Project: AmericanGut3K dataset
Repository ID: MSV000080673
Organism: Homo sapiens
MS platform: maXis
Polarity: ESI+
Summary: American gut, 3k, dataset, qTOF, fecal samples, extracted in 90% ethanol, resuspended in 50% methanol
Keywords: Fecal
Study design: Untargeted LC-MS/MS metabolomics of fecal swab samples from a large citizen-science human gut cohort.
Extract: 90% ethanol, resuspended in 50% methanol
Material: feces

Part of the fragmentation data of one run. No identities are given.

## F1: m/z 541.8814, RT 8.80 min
# Ion m/z, I
541.883, 999
227.200, 939
87.043, 811
175.132, 350
85.098, 341
183.173, 316
180.103, 282
271.159, 282
208.905, 273
228.182, 273
283.257, 265
109.099, 256
214.153, 256
231.200, 256
403.379, 256
488.286, 256
275.180, 248
425.322, 248
259.892, 239
374.121, 239
461.295, 239
485.327, 239
485.468, 230
81.069, 222
161.134, 222
397.805, 222
284.818, 213
533.371, 213

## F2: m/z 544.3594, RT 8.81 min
# Ion m/z, I
544.357, 999
227.199, 114
215.145, 89
144.094, 88
81.030, 86
95.087, 79
175.135, 77
186.126, 65
291.889, 63
541.207, 58
542.380, 58
183.135, 54
349.976, 54
376.012, 53
87.040, 51
176.136, 51
351.981, 51
85.102, 49
248.874, 47
505.983, 46
157.121, 44
475.951, 44
83.085, 42
493.997, 42
221.113, 40
284.275, 40
523.260, 40
528.301, 39

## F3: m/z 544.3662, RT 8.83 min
# Ion m/z, I
544.361, 999
227.203, 388
255.242, 197
175.135, 174
534.336, 119
228.209, 104
322.723, 96
505.341, 90
525.373, 90
199.130, 87
269.229, 87
400.266, 87
89.056, 84
331.111, 84
484.337, 84
542.319, 84
493.979, 81
542.383, 78
180.877, 75
509.395, 75
190.896, 70
524.528, 70
158.115, 67
171.138, 67
331.731, 67
274.205, 61
286.302, 61

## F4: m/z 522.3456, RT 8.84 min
# Ion m/z, I
522.349, 999
183.182, 118
190.905, 118
443.263, 118
291.221, 112
295.156, 100
352.902, 100
461.354, 100
505.445, 100
227.171, 97
354.922, 97
501.250, 94
142.120, 88
333.143, 88
519.478, 85
124.089, 82
381.336, 82
83.084, 79
91.057, 79
167.051, 79
405.219, 79
165.091, 76
199.096, 70
397.254, 70
306.853, 67
353.268, 67
414.211, 64
162.908, 61

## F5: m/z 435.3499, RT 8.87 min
# Ion m/z, I
98.983, 999
433.297, 264
213.006, 139
116.995, 122
197.010, 118
229.000, 92
194.996, 80
216.998, 78
215.004, 71
198.992, 67
214.001, 66
234.995, 66
179.004, 61
164.987, 57
267.170, 57
89.055, 44
127.147, 43
216.974, 38
161.137, 34
179.997, 34
218.004, 32
301.078, 32
177.162, 31
180.981, 31
200.984, 30
205.194, 30
210.994, 30
352.190, 30

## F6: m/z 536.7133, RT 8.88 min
# Ion m/z, I
282.281, 999
299.305, 360
117.091, 344
283.275, 296
175.134, 293
291.222, 258
215.143, 255
233.174, 156
281.293, 156
533.363, 153
329.203, 134
534.378, 130
264.267, 127
279.273, 124
307.112, 118
505.345, 118
302.212, 115
127.911, 111
321.278, 111
137.049, 105
273.120, 105
192.011, 102
81.030, 99
282.138, 99
299.236, 99
145.086, 95
254.234, 95
389.242, 95

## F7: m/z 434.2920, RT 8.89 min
# Ion m/z, I
98.984, 999
197.014, 177
198.988, 133
180.979, 95
215.990, 92
228.997, 79
213.009, 74
214.005, 74
267.167, 74
283.077, 68
214.988, 62
281.112, 60
247.016, 56
164.986, 55
99.993, 47
210.989, 47
230.999, 46
200.990, 44
249.072, 43
228.014, 39
232.019, 39
85.101, 37
196.984, 36
332.059, 35
176.142, 33
195.002, 33
227.190, 32
191.102, 31

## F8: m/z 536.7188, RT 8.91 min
# Ion m/z, I
282.281, 999
117.091, 795
87.046, 377
299.309, 297
283.281, 266
175.134, 229
281.297, 207
371.101, 155
223.066, 148
176.136, 136
120.106, 111
81.032, 105
157.130, 105
166.132, 105
370.034, 105
483.367, 105
161.136, 102
424.313, 102
518.313, 102
252.268, 99
371.262, 93
234.177, 90
253.040, 90
292.723, 90
474.432, 90
203.181, 87
501.464, 87
255.152, 84

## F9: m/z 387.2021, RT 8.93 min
# Ion m/z, I
387.198, 999
385.259, 368
385.292, 230
289.114, 139
283.162, 115
339.343, 82
385.350, 74
299.074, 68
341.200, 56
264.262, 47

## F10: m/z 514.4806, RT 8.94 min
# Ion m/z, I
244.230, 999
299.255, 812
512.499, 791
496.488, 749
227.204, 728
469.329, 708
485.365, 687
188.908, 666
248.112, 603
272.052, 583
193.171, 562
138.026, 541
511.389, 520
98.985, 500
419.238, 500
514.475, 500
372.163, 479
469.795, 479
207.142, 458
284.170, 458
359.023, 458
361.143, 458
512.931, 458
420.212, 416
512.457, 416
241.220, 395
303.084, 375
355.209, 375

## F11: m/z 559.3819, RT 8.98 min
# Ion m/z, I
559.378, 999
117.095, 304
186.125, 250
124.086, 188
313.200, 168
557.448, 168
247.834, 140
349.254, 133
244.166, 123
190.901, 120
307.237, 116
115.074, 103
198.068, 103
95.081, 96
99.078, 92
187.114, 92
556.393, 92
125.134, 89
262.179, 89
305.247, 89
360.043, 89
557.075, 89
155.072, 86
273.222, 86
135.100, 82
261.183, 82
290.827, 82
329.243, 82

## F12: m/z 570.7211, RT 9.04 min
# Ion m/z, I
570.725, 999
227.202, 375
87.043, 339
175.130, 284
283.283, 260
245.171, 254
126.056, 242
282.277, 236
117.090, 218
428.003, 212
121.104, 206
285.306, 206
102.061, 200
81.028, 194
246.112, 194
267.210, 188
446.334, 188
331.231, 176
516.332, 176
552.424, 176
123.045, 170
115.066, 163
140.067, 163
206.138, 163
331.734, 163
412.359, 163
567.814, 163
223.146, 157

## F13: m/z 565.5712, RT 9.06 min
# Ion m/z, I
282.279, 999
310.311, 660
283.277, 184
327.346, 169
562.336, 160
247.243, 156
299.313, 154
281.304, 147
311.315, 145
117.091, 137
309.331, 128
186.125, 105
273.193, 102
331.211, 96
87.041, 94
81.952, 92
175.137, 87
563.373, 87
313.201, 75
265.250, 71
262.251, 68
243.155, 66
410.771, 64
516.319, 62
281.724, 60
429.284, 60
246.829, 58
300.311, 58

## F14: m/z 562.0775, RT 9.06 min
# Ion m/z, I
310.307, 999
559.379, 939
282.280, 711
559.476, 492
215.146, 405
283.282, 264
117.090, 246
175.135, 210
560.386, 201
244.159, 177
457.282, 174
281.294, 156
393.211, 141
559.861, 138
560.473, 138
313.198, 129
327.338, 129
310.217, 117
496.835, 111
273.699, 108
421.215, 108
160.113, 105
251.186, 105
87.043, 102
101.100, 96
302.217, 87
342.783, 87
396.167, 87

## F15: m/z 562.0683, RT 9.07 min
# Ion m/z, I
310.310, 999
282.280, 906
559.393, 497
560.374, 238
327.339, 236
515.326, 236
117.090, 213
81.031, 201
309.327, 185
281.295, 162
560.479, 153
559.473, 139
185.155, 132
215.076, 130
215.132, 127
559.517, 127
283.288, 113
299.295, 113
206.137, 97
273.196, 97
311.309, 97
297.117, 88
346.229, 88
186.126, 86
216.149, 86
299.317, 83
233.173, 81
376.336, 81

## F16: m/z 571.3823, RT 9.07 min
# Ion m/z, I
117.091, 999
227.205, 912
87.045, 874
175.135, 862
568.481, 674
563.729, 662
135.106, 475
261.183, 475
363.980, 475
124.089, 450
560.992, 425
219.166, 412
99.039, 400
244.166, 400
273.179, 387
233.176, 375
427.176, 375
123.042, 362
292.269, 362
219.099, 350
269.254, 350
217.158, 337
395.085, 337
81.018, 325

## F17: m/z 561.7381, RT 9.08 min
# Ion m/z, I
310.310, 999
282.280, 961
559.381, 500
175.137, 311
299.305, 249
186.126, 195
283.284, 186
117.092, 157
281.294, 152
157.107, 139
559.458, 130
559.521, 112
291.221, 110
187.148, 105
214.147, 76
287.194, 74
309.329, 73
396.085, 73
311.189, 71
176.905, 64
311.312, 63
515.323, 63
139.113, 61
135.119, 59
154.071, 59
467.803, 56
165.095, 54
313.702, 54

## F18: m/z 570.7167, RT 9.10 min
# Ion m/z, I
570.719, 999
310.313, 215
284.287, 173
117.091, 171
206.150, 151
313.205, 134
87.042, 125
567.564, 115
553.416, 107
340.356, 103
378.802, 98
226.243, 95
562.773, 93
568.410, 93
157.091, 90
312.306, 88
171.117, 85
301.197, 85
244.169, 83
282.279, 83
281.294, 76
372.296, 76
115.079, 73
283.282, 73
344.900, 71
449.240, 71
300.303, 68
177.174, 66

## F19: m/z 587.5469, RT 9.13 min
# Ion m/z, I
587.554, 999
558.013, 101
175.128, 70
586.046, 67
301.173, 51
585.050, 42
221.136, 41
389.902, 41
514.663, 39
372.980, 38
235.161, 37
485.379, 37
191.179, 34
101.095, 33
147.114, 33
261.185, 33
406.323, 33
131.084, 32
181.049, 32
267.949, 32
239.177, 31
329.958, 31
351.772, 31
405.172, 29
187.145, 28
232.925, 28
255.238, 28
326.264, 28

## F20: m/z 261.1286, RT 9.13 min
# Ion m/z, I
261.130, 999
244.112, 79
190.135, 61
221.039, 58
124.086, 53
231.033, 51

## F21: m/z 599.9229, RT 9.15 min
# Ion m/z, I
227.201, 999
87.042, 624
173.154, 610
597.326, 566
255.234, 485
599.921, 463
255.164, 382
206.092, 330
81.020, 301
596.389, 301
271.154, 294
292.226, 279
293.171, 279
480.852, 264
191.122, 257
557.298, 257
183.181, 250
429.289, 250
131.067, 242
200.110, 242
205.142, 242
567.437, 242
213.009, 235
283.115, 235
132.077, 228
228.914, 228
86.107, 220
101.096, 220

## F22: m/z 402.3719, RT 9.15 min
# Ion m/z, I
402.368, 999
99.050, 112
150.068, 109
119.092, 100
263.176, 95
345.232, 86
315.833, 83
255.206, 80
386.133, 80
400.316, 77
133.087, 74
399.317, 65
136.038, 59
299.050, 59
151.090, 56
400.247, 56
278.858, 53
191.894, 50

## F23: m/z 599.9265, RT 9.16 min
# Ion m/z, I
227.202, 999
255.232, 925
599.923, 709
117.087, 423
597.434, 379
210.991, 320
87.042, 310
368.087, 305
89.060, 246
203.144, 231
228.202, 226
528.220, 207
277.205, 197
229.005, 192
373.276, 187
417.235, 177
198.996, 172
207.125, 172
386.258, 172
417.375, 172
269.186, 167
103.072, 162
85.102, 157
157.103, 157
231.007, 157
261.169, 157
587.412, 157
162.912, 153

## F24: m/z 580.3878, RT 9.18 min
# Ion m/z, I
580.388, 999
87.043, 230
310.313, 227
296.260, 216
578.408, 205
280.267, 192
117.089, 186
282.282, 162
324.292, 140
561.481, 140
577.383, 138
577.901, 138
115.076, 135
283.285, 135
291.215, 119
279.116, 116
140.074, 108
175.138, 105
159.120, 103
186.108, 103
301.162, 103
447.307, 103
108.082, 97
186.124, 97
233.175, 97
195.150, 95
241.988, 92
313.189, 92

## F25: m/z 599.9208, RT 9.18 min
# Ion m/z, I
255.232, 999
227.203, 596
117.091, 432
599.920, 319
89.060, 248
200.122, 222
197.013, 214
87.042, 197
323.217, 180
175.132, 176
501.344, 176
79.051, 172
199.174, 172
284.259, 160
122.105, 155
310.167, 155
133.081, 151
292.939, 139
237.162, 134
333.230, 130
213.006, 126
214.159, 126
597.920, 126
172.036, 122
267.837, 122
384.948, 122
265.167, 118
282.273, 118

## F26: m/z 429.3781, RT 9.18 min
# Ion m/z, I
427.305, 999
165.091, 483
219.139, 258
291.071, 196
108.050, 187
275.197, 183
113.135, 154
222.128, 121
121.104, 117
181.078, 108
213.006, 108
393.147, 96
286.799, 92
359.294, 87
164.074, 75
208.907, 75
386.026, 75
176.079, 67
177.088, 67
289.294, 67

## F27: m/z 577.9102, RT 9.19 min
# Ion m/z, I
575.378, 999
255.236, 915
117.090, 870
227.200, 752
186.124, 618
233.173, 612
228.206, 382
244.160, 370
115.077, 365
81.030, 292
255.203, 264
215.148, 258
296.260, 225
309.329, 225
424.124, 213
157.125, 208
287.683, 208
570.994, 208
206.144, 202
269.119, 196
101.062, 185
324.273, 185
149.045, 180
190.900, 180
224.119, 180
310.308, 180
493.302, 180
175.129, 174

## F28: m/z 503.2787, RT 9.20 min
# Ion m/z, I
503.280, 999
501.317, 278
457.277, 275
333.001, 107
87.042, 92
135.077, 92
337.109, 76
457.235, 76
383.250, 73
501.280, 71
245.041, 68
498.512, 68
179.182, 66
197.137, 66
383.758, 60
353.230, 58
501.452, 58
439.081, 55
439.844, 55
462.976, 50
141.014, 45
248.172, 45
500.429, 45

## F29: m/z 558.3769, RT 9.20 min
# Ion m/z, I
87.045, 999
556.375, 752
117.092, 633
124.093, 554
291.830, 524
215.824, 485
298.072, 386
556.310, 376
361.306, 356
445.084, 356
319.206, 346
149.131, 317
555.380, 307
361.021, 297
413.340, 297
515.319, 297
255.181, 287
521.480, 287
556.435, 287
155.001, 277
350.081, 277
555.240, 257
255.229, 247
555.430, 247
277.253, 237
308.828, 237
157.125, 228
279.080, 208

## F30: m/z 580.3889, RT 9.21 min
# Ion m/z, I
580.391, 999
255.233, 412
227.203, 300
578.421, 148
186.127, 143
175.130, 118
233.176, 115
200.123, 107
577.898, 106
282.281, 95
215.146, 87
310.335, 84
117.088, 79
191.112, 75
273.189, 75
296.258, 67
577.368, 65
81.030, 61
87.033, 61
158.129, 61
146.094, 57
284.269, 57
381.254, 57
121.104, 56
137.136, 54
326.299, 54
205.926, 53
437.295, 53

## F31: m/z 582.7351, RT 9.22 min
# Ion m/z, I
580.884, 999
580.387, 878
117.091, 635
175.130, 411
244.165, 260
157.106, 193
248.167, 190
389.243, 190
558.023, 188
186.125, 185
267.173, 185
215.148, 177
579.549, 171
273.696, 166
310.307, 166
313.199, 160
461.013, 152
580.542, 152
579.906, 149
300.213, 146
99.079, 138
371.245, 132
81.033, 127
447.801, 127
413.105, 119
516.864, 119
247.834, 116
313.292, 116

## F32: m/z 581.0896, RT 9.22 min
# Ion m/z, I
233.177, 999
175.131, 916
282.282, 902
324.283, 902
186.125, 874
579.549, 860
215.142, 819
81.033, 736
578.411, 736
227.203, 721
427.299, 694
389.793, 652
535.510, 652
579.384, 624
142.129, 610
117.089, 569
309.334, 569
229.143, 527
244.163, 513
302.203, 513
137.136, 486
345.228, 486
579.347, 472
197.119, 458
284.273, 444
411.301, 444
95.087, 416
485.462, 416

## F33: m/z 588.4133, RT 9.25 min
# Ion m/z, I
215.147, 999
586.042, 982
117.088, 909
175.131, 606
81.028, 565
115.075, 532
585.400, 532
273.184, 524
87.044, 508
157.101, 508
558.012, 450
586.426, 409
331.236, 369
565.426, 369
248.165, 352
586.515, 352
196.132, 319
195.134, 311
487.836, 311
247.826, 303
430.287, 303
280.174, 295

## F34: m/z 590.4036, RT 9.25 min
# Ion m/z, I
587.546, 999
588.552, 682
590.399, 407
175.130, 106
117.092, 97
310.313, 93
233.174, 73
587.407, 65
186.123, 63
588.392, 58
587.461, 52
204.154, 48
429.281, 48
247.832, 47
587.056, 47
503.331, 43
327.340, 40
447.297, 40
244.162, 39
313.201, 37
588.291, 33
115.076, 31
229.145, 30
309.328, 30
400.650, 30

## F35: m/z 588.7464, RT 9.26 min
# Ion m/z, I
117.091, 999
302.209, 470
586.050, 424
233.178, 353
331.226, 298
81.031, 285
217.115, 285
186.120, 281
291.223, 281
558.017, 248
585.403, 231
158.121, 222
310.324, 222
389.266, 222
586.439, 222
547.002, 201
546.188, 185
305.875, 176
312.219, 176
98.985, 164
360.753, 164
153.116, 159

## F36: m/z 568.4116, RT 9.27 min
# Ion m/z, I
310.312, 999
282.280, 993
565.566, 736
566.570, 444
283.284, 282
299.308, 219
311.314, 196
327.337, 189
281.294, 159
309.328, 134
328.343, 101
175.135, 74
300.309, 34
312.318, 32
233.175, 31
118.097, 29
117.089, 24
284.291, 24
565.325, 23

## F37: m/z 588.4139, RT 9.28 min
# Ion m/z, I
186.124, 999
586.044, 769
117.090, 728
81.030, 705
175.133, 524
87.044, 470
177.055, 439
247.828, 389
244.168, 357
215.146, 343
371.261, 312
245.934, 303
331.233, 298
233.179, 285
586.435, 285
558.012, 276
234.176, 271
445.274, 262
173.117, 253
99.079, 240
254.109, 203
357.273, 194
108.088, 181
302.710, 176
409.761, 176
131.082, 167
165.132, 167
464.988, 167

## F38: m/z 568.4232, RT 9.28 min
# Ion m/z, I
310.311, 999
282.280, 984
565.567, 749
566.570, 339
311.314, 272
299.305, 251
283.284, 226
281.294, 178
309.328, 151
327.338, 151
328.342, 57
175.132, 57
117.090, 53
233.176, 42
284.285, 34
300.317, 30
146.114, 25
133.085, 22

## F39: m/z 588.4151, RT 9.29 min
# Ion m/z, I
586.055, 999
117.097, 864
186.126, 826
244.168, 547
586.717, 547
248.168, 490
146.120, 480
583.913, 451
558.007, 394
176.138, 384
287.183, 375
505.341, 375
329.328, 365
525.405, 365
163.153, 355
286.855, 336
389.247, 336
409.270, 336
303.706, 327
118.091, 307
255.158, 307

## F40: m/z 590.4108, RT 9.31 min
# Ion m/z, I
587.545, 999
588.554, 874
590.404, 634
117.091, 199
81.032, 120
175.129, 97
157.101, 89
228.822, 74
313.203, 74
310.304, 70
233.174, 69
286.863, 65
510.368, 62
580.941, 61
587.417, 61
299.137, 60
215.144, 57
247.828, 57
588.413, 57
157.046, 56
331.229, 56
587.358, 54
465.332, 53
311.308, 52
380.220, 49
116.849, 48
282.185, 48
587.480, 48

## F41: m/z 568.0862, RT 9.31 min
# Ion m/z, I
282.280, 999
310.311, 940
565.567, 698
566.573, 398
311.314, 300
283.284, 217
309.327, 157
327.338, 153
299.309, 152
281.296, 138
300.309, 41
328.338, 40
117.091, 38
137.106, 26
175.132, 22
291.215, 22
157.102, 22
233.173, 21
312.325, 21

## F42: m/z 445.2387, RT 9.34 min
# Ion m/z, I
445.242, 999
443.332, 383
399.242, 171
125.090, 83
418.390, 83
291.298, 67
345.154, 66
139.077, 64
107.084, 62
327.714, 62
430.095, 62
221.227, 60
377.276, 58
289.295, 54
179.107, 52
442.429, 50
93.057, 48
165.089, 46
85.100, 44
177.091, 44
285.020, 44
341.020, 42
391.244, 42
205.101, 40
241.216, 40
441.992, 38
400.259, 36
327.215, 34

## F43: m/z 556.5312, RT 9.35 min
# Ion m/z, I
270.278, 999
554.426, 956
553.854, 849
124.087, 752
538.514, 720
554.543, 580
87.045, 559
225.046, 559
223.070, 537
554.368, 537
284.299, 505
252.270, 483
499.372, 473
147.115, 462
554.849, 462
521.507, 451
520.521, 419
518.488, 408
80.946, 376
316.089, 376
327.215, 376
133.088, 365
467.284, 365
271.289, 344
350.995, 344
207.027, 322
215.162, 322
286.269, 322

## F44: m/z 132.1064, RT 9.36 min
# Ion m/z, I
86.096, 999
87.100, 115
121.969, 35

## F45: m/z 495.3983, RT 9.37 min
# Ion m/z, I
98.983, 999
457.342, 340
87.044, 169
284.818, 169
489.810, 159
453.343, 140
267.166, 136
493.544, 136
478.484, 133
276.072, 130
199.134, 126
223.123, 123
240.273, 104
162.985, 101
170.117, 101
258.236, 97
283.254, 97
475.397, 97
174.969, 94
230.137, 94
308.811, 94
493.256, 91
263.257, 88
184.069, 84
219.101, 84
178.165, 81
449.183, 78
301.262, 71

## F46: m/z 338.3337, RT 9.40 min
# Ion m/z, I
321.323, 999
304.313, 682
168.879, 634
128.107, 507
116.095, 476
151.146, 460
89.057, 412
110.096, 412
149.133, 412
319.282, 412
99.080, 396
254.251, 381
153.129, 365
157.128, 365
256.138, 365
309.261, 365
322.349, 349
95.085, 333
219.163, 333
290.086, 317
320.300, 301
114.136, 270
195.137, 254

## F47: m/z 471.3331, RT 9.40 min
# Ion m/z, I
471.326, 999
451.200, 106
425.322, 85
430.027, 80
242.163, 77
469.044, 74
409.372, 69
468.265, 66
427.221, 64
339.133, 58
229.021, 56
263.167, 56
87.042, 53
354.184, 48

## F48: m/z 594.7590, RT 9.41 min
# Ion m/z, I
117.090, 999
233.172, 434
310.311, 364
175.132, 306
177.113, 235
592.347, 171
591.759, 168
591.362, 159
291.217, 150
523.374, 147
223.066, 140
309.327, 140
81.033, 128
592.411, 125
137.105, 119
215.148, 119
99.079, 116
436.324, 113
294.232, 110
97.055, 107
125.067, 107
195.151, 107
158.080, 104
238.222, 104
308.901, 104
313.185, 104
488.294, 104
141.163, 101

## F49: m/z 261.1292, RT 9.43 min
# Ion m/z, I
261.131, 999
217.194, 124
189.090, 114
231.024, 101
146.096, 98
243.888, 95
93.071, 82
164.002, 82

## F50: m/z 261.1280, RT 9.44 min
# Ion m/z, I
261.131, 999
178.103, 97
116.973, 75
259.112, 75
83.052, 70
189.088, 68
74.937, 54
231.028, 52
246.046, 48
180.027, 41

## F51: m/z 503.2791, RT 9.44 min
# Ion m/z, I
503.280, 999
501.347, 172
501.379, 160
443.437, 112
457.275, 98
175.133, 93
286.822, 79
104.982, 74
188.059, 72
165.932, 67
391.218, 67
399.217, 67
500.418, 67
191.915, 63
303.831, 63
172.094, 60
133.084, 56
381.394, 53
458.276, 53
251.119, 51
318.699, 46
176.974, 44
176.941, 42
445.229, 42
435.348, 37
